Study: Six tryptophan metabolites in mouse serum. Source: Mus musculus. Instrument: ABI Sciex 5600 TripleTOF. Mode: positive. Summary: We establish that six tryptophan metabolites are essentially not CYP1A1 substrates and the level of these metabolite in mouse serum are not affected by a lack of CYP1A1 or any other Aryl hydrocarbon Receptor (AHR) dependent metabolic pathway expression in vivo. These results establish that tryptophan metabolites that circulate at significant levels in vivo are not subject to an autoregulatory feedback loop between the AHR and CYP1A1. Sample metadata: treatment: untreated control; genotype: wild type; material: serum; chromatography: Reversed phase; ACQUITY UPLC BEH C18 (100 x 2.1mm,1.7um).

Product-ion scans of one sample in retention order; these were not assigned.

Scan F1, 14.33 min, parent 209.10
strong (>30%): 85.0994 91.0544 137.0667 149.1275 152.0794
medium (5-30%): 67.0595 69.0706 77.0362 95.0849 124.0849 135.0842

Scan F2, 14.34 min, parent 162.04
strong (>30%): 73.0264 116.0674 134.0647 146.0996
medium (5-30%): 57.9326 70.0652 99.9751 146.0894

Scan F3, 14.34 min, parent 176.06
strong (>30%): 160.0986

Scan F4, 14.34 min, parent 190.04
strong (>30%): 190.1268

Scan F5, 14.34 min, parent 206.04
strong (>30%): 124.0827 149.0208 150.0259
medium (5-30%): 57.0670 58.0730 65.0385 66.0400 73.0206 121.0263 122.0284 123.0756 123.0811
weak (<5%): 93.0245

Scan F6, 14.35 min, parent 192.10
strong (>30%): 192.1504

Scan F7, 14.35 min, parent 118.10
strong (>30%): 58.0647 59.0714 59.9266 61.9247
medium (5-30%): 76.9315

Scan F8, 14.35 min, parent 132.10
strong (>30%): 62.9285
medium (5-30%): 61.9276 103.9518
weak (<5%): 102.9544

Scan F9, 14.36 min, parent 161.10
strong (>30%): 105.0662 119.0824 133.0582
medium (5-30%): 145.0718

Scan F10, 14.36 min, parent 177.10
strong (>30%): 91.0520 107.0833 131.0873 135.9253 149.0277 149.0687 159.0787
medium (5-30%): 94.9011 135.1168

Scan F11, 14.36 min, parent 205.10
strong (>30%): 149.0210
medium (5-30%): 65.0385 121.0267 123.0777

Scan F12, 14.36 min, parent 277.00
strong (>30%): 209.9315 256.0217 269.0050
medium (5-30%): 57.0689 102.0907 104.1061 164.9227 181.9275 184.0702 196.9488 207.9658 208.9195 223.9969 226.0103 239.2376 239.9819 239.9952 240.0994 240.9987 242.0067 257.0325 273.9768

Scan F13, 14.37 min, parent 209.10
strong (>30%): 109.1026 135.1103 191.1138
medium (5-30%): 95.0799 152.9671

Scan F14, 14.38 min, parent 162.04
strong (>30%): 73.0291
medium (5-30%): 70.0670 116.0720 146.0951 146.1053

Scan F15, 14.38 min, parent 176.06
strong (>30%): 160.1100

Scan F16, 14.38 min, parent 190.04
strong (>30%): 190.0787

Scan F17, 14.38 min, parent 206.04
strong (>30%): 124.0767 149.0262 150.0323
medium (5-30%): 66.0443 123.0842

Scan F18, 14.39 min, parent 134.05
strong (>30%): 64.9275

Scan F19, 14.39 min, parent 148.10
strong (>30%): 61.9298

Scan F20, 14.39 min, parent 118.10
strong (>30%): 58.0653 59.9290
medium (5-30%): 59.0727 76.9325

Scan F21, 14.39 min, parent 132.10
strong (>30%): 62.9311 103.9600
medium (5-30%): 61.9259

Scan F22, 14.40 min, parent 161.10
strong (>30%): 131.0572 161.1004

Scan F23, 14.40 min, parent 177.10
strong (>30%): 121.1011
medium (5-30%): 95.0833

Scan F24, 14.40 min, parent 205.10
strong (>30%): 123.0794 149.0212
medium (5-30%): 125.6168 128.0618

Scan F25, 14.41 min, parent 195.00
strong (>30%): 77.0405 81.0686 95.0498 121.0196 121.0266 163.0734
medium (5-30%): 79.0567 177.1576

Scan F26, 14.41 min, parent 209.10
strong (>30%): 209.1034 209.1496

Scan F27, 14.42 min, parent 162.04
strong (>30%): 73.0273 116.0666

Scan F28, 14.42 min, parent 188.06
strong (>30%): 60.9315

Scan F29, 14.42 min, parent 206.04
strong (>30%): 123.0795 124.0778

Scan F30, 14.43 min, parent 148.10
strong (>30%): 61.9269

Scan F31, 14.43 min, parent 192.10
strong (>30%): 192.1349

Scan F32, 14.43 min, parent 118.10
strong (>30%): 58.0639
medium (5-30%): 59.0750
weak (<5%): 59.9281

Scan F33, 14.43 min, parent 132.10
strong (>30%): 62.9276 103.9524

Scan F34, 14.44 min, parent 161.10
strong (>30%): 161.1014

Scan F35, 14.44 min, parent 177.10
strong (>30%): 77.0398 79.0512 95.0865 121.1007
medium (5-30%): 65.0371 91.0530

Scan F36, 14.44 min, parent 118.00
strong (>30%): 58.0622

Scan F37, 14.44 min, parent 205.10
strong (>30%): 123.0783
medium (5-30%): 67.0531 93.0689 105.0599 149.0160

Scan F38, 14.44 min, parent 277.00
strong (>30%): 209.9347 239.9932 240.1005 252.9395 256.0206 269.0037
medium (5-30%): 55.0568 57.0693 95.0860 102.0921 104.1063 123.1145 125.0004 139.0109 184.0709 208.9232 209.9560 223.9981 239.2424 242.0046 270.0068 272.9850

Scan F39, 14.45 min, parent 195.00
strong (>30%): 77.0355 95.0477 107.0841 121.0305 167.0710 177.1629
medium (5-30%): 69.0670 79.0491 81.0697 93.0312 121.0199 121.1002 149.0464 163.0746 177.1225
weak (<5%): 51.0222 95.0842

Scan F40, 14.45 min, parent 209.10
strong (>30%): 209.1488 209.1565

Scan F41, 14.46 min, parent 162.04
strong (>30%): 73.0266 116.0711
medium (5-30%): 144.0660

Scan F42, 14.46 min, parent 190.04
strong (>30%): 148.8979

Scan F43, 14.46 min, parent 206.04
strong (>30%): 123.0790 124.0820

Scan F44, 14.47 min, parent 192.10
strong (>30%): 192.1602

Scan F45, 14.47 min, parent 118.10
strong (>30%): 58.0651
medium (5-30%): 59.0721 59.9296 61.9262 76.9301

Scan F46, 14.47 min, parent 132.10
strong (>30%): 62.9279 103.9550
medium (5-30%): 103.9486

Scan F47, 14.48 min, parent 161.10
strong (>30%): 105.0739 146.0772
medium (5-30%): 77.0437 119.0848 133.0626

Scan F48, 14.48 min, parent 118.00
strong (>30%): 58.0659 59.0703 76.9317
medium (5-30%): 57.9312 59.9298 61.9254

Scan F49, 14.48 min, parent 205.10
strong (>30%): 123.0782
medium (5-30%): 79.0545 149.0191
weak (<5%): 81.0664 93.0658 95.0879

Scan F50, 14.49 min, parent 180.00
strong (>30%): 73.0227 109.0942

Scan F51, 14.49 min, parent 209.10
strong (>30%): 77.0357 109.0613 121.0956 135.1101 137.0564 151.0791
medium (5-30%): 191.1714 191.1827

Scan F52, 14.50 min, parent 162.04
strong (>30%): 73.0259 116.0695
medium (5-30%): 57.9344 70.0639 88.0765 146.0973

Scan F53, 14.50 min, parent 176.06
strong (>30%): 134.9358

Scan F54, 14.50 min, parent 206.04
strong (>30%): 123.0844 124.0839 150.0243
medium (5-30%): 123.0746

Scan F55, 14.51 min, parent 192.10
strong (>30%): 80.0552 121.1017
medium (5-30%): 92.0599 122.1016

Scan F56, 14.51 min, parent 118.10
strong (>30%): 58.0647
medium (5-30%): 59.0709 59.9289 61.9280 76.9299 89.9332

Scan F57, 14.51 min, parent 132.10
strong (>30%): 62.9294
medium (5-30%): 55.9337 86.0932 102.9575 103.9445 103.9563
weak (<5%): 90.9019

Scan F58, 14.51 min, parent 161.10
strong (>30%): 79.0418 91.0515 133.0641 143.0880 146.0884 161.0976
medium (5-30%): 77.0374 145.0728

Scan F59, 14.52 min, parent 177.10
strong (>30%): 77.0378 91.0549 94.9003 109.0961 121.0997 135.1146 135.9295 149.0208
medium (5-30%): 55.0515 79.0602 105.0707 107.0869 131.0819 135.9148

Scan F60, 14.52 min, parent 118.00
strong (>30%): 58.0651 59.9311
medium (5-30%): 59.0726 61.9258 76.9283

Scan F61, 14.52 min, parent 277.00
strong (>30%): 209.9312 256.0184
medium (5-30%): 57.9336 67.0534 81.0695 83.0862 102.0850 121.1026 142.0792 161.1266 196.9395 208.9225 221.1511 223.9982 226.0117 233.1269 235.1604 235.1874 240.0963 268.9992 269.0092 273.9776

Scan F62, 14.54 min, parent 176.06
strong (>30%): 120.0801 160.1088

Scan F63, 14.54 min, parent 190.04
strong (>30%): 103.9552 133.0116
